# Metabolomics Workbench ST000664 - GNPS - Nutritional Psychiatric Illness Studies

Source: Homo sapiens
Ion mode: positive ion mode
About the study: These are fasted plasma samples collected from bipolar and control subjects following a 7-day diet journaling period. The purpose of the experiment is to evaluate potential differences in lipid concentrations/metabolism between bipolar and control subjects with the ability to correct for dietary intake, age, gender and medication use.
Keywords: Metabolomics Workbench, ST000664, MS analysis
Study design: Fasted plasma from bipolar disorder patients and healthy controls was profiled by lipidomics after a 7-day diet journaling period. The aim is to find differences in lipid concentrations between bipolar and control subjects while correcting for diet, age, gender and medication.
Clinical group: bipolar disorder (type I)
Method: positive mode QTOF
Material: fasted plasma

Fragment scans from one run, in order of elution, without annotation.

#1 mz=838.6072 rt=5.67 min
780.5544 100
838.6008 29
184.0724 17
578.5245 5
753.5119 5

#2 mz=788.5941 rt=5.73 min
730.5375 100
788.5924 40
184.0732 15

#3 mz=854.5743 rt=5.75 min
854.5682 100
577.5165 18
184.0729 15
837.5443 3

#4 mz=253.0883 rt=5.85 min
195.0357 100
116.9679 70
59.0628 43
253.0890 11
134.9791 5

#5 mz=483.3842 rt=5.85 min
483.3884 100
117.0366 25
427.3700 16
284.1721 6
409.3435 6
85.1036 4
466.3786 2
89.0597 2
77.0061 2
99.0241 1

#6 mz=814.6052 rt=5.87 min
756.5523 100
814.6046 17
184.0731 14

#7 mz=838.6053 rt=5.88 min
780.5517 100
838.6055 14
184.0732 13

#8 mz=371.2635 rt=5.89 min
371.2670 100
362.2614 51
162.9474 27
264.2715 22
195.0377 16
222.0230 9
354.3587 8
180.9613 7
116.9698 6
294.2143 5
329.0128 5
118.9212 4
268.2597 4
265.0285 4
353.2585 3
136.9303 3
354.3805 3
86.1001 2
184.0783 2

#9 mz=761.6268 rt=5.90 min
703.5723 100
184.0737 32
761.6243 12

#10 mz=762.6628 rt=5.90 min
704.5765 100
184.0738 27
703.5723 9
185.0761 4

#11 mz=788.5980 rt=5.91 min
184.0732 100
730.5361 32
603.5286 23
647.5042 6
770.6151 6

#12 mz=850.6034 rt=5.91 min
792.5542 100
850.6027 17
184.0726 14

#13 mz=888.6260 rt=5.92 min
830.5640 100
628.5396 19
888.6208 14
184.0730 11

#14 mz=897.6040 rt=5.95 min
703.5731 100
184.0732 19
897.5992 18

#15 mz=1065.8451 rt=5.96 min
703.5767 100
725.5567 84
1065.8405 32
184.0742 18
666.4833 18

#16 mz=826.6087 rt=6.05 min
768.5519 100
826.5967 43
184.0736 16

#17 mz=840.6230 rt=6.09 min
782.5678 100
840.6185 17
184.0732 13

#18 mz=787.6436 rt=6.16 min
729.5875 100
184.0727 29

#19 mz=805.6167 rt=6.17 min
805.6136 100
184.0731 32
782.5762 5
622.4837 5
746.4800 5

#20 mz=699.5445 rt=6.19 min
682.4754 100
119.0859 20
120.0892 6
548.4022 5

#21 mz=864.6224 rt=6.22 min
806.5658 100
184.0732 11
864.6203 11

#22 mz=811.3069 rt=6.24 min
184.0725 100
806.5677 91
185.0757 37
186.0791 23
782.5626 16
187.0823 10
550.3364 9
796.5960 8
496.3432 7
808.5714 6
626.5247 5
125.0002 5

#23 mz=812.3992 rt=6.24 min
627.5336 100
807.5723 15
184.0731 14
782.5636 12
341.3060 8
806.5581 8
783.5595 8
806.5851 5
629.5123 4

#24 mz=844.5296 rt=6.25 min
844.5261 100
786.5845 24
785.4507 22
785.5764 4
184.0732 4
661.4568 3
162.9548 2
623.5081 1
645.4774 1
645.5032 1
783.5620 1

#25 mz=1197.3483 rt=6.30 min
782.5749 100
806.5497 73
806.5809 61
184.0729 40
807.5790 38
780.5506 37
829.5504 36
828.5414 31
783.5670 29
804.5372 18
854.5561 15
758.5438 12
758.5833 11
804.5806 9
759.5497 9
759.5735 9
758.5154 9
805.5316 7
794.6016 7
746.4827 7
770.4620 5
721.4830 5
185.0759 5
807.6046 5
125.0026 4

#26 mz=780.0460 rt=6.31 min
759.5745 100
758.5693 70
184.0733 57
760.5776 46
721.4742 12
597.4834 10
185.0758 6

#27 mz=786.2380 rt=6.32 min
184.0724 100
185.0755 37
186.0783 34
187.0831 7
124.9994 6
758.5751 4

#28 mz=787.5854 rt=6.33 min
787.5857 100
758.5649 19
782.5740 15
184.0731 14
185.0772 4
186.0788 4
782.5363 4
783.5856 2
187.0801 2
783.5533 1
646.4608 1
646.5003 1
759.5881 1

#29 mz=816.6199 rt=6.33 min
758.5681 100
184.0730 15
816.6208 14

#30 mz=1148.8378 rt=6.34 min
758.5684 100
780.5502 67
781.5519 34
782.5704 22
759.5700 22
1148.8413 20
184.0726 9
721.4719 7

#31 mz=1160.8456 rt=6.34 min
758.5712 100
780.5503 80
782.5676 63
781.5518 44
1160.8434 42
804.5498 40
759.5745 28
805.5476 19
783.5706 17
184.0735 15
721.4835 10
806.5582 7
806.5906 5

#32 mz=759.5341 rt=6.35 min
184.0730 100
185.0755 37
757.1353 22
125.0003 11
184.9629 6
497.3432 5
86.0976 5
184.8503 5
496.3393 4

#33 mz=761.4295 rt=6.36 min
184.0736 100
185.0763 45
186.0776 32
759.1305 5

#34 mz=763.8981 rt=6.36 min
623.5010 100
184.0732 13
186.0767 8
185.0760 6
579.5335 6

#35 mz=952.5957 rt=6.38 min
758.5688 100
952.5963 21
184.0730 10

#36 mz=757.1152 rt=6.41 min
184.0732 100
185.0757 8
755.5497 4

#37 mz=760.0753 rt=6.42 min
184.0728 100
185.0759 34
124.9998 7
186.0773 6

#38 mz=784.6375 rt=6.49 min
184.0730 100
782.0649 22
125.0002 10
522.3536 8
184.9629 7
185.0734 5

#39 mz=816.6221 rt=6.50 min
758.5659 100
816.6179 16
184.0731 14

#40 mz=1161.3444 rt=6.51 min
758.5671 100
780.5505 72
784.5821 49
806.5644 46
1161.3452 32
184.0732 14
759.5728 12
746.5627 11
781.5516 11
782.5687 9
746.5869 7
785.5847 4
721.4846 4
597.4789 4
807.5645 4
747.4785 4

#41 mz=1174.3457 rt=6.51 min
784.5829 100
806.5668 88
758.5693 73
1174.3463 53
780.5529 47
808.5864 20
782.5671 20
759.5662 19
746.5679 19
184.0737 18
781.5562 18
807.5696 13
785.5955 13
809.5781 9
783.5795 9
747.4886 7
760.5717 6
832.5883 5
830.5720 4
805.5472 4
831.5516 4

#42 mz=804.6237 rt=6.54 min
746.5662 100
784.5845 45
184.0727 41
621.4841 19
745.4769 19
785.5864 17
782.5666 11
783.5712 8

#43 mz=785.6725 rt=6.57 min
184.0739 100
185.0766 40
783.0674 20
125.0008 9
184.9632 6

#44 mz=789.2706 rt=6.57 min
731.6047 100
184.0740 47
785.5892 25
784.5814 11
758.5717 8
185.0765 7
186.0788 7
759.5783 6
730.4846 4

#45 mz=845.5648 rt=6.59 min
787.5923 100
786.5918 17
184.0732 11

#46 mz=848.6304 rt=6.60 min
790.5721 100
184.0732 17

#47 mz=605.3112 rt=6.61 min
605.3137 100
575.3022 35
428.2514 24
427.2511 9
117.0095 7
570.3294 5
588.3450 3
347.1794 2
554.3091 1

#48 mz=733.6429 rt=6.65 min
184.0731 100
185.0761 36
186.0775 14
715.5994 5

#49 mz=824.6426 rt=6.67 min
766.5721 100
184.0730 14

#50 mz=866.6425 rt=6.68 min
808.5836 100
866.6349 17
184.0729 10

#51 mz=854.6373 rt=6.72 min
796.5834 100
854.6356 22
184.0728 11
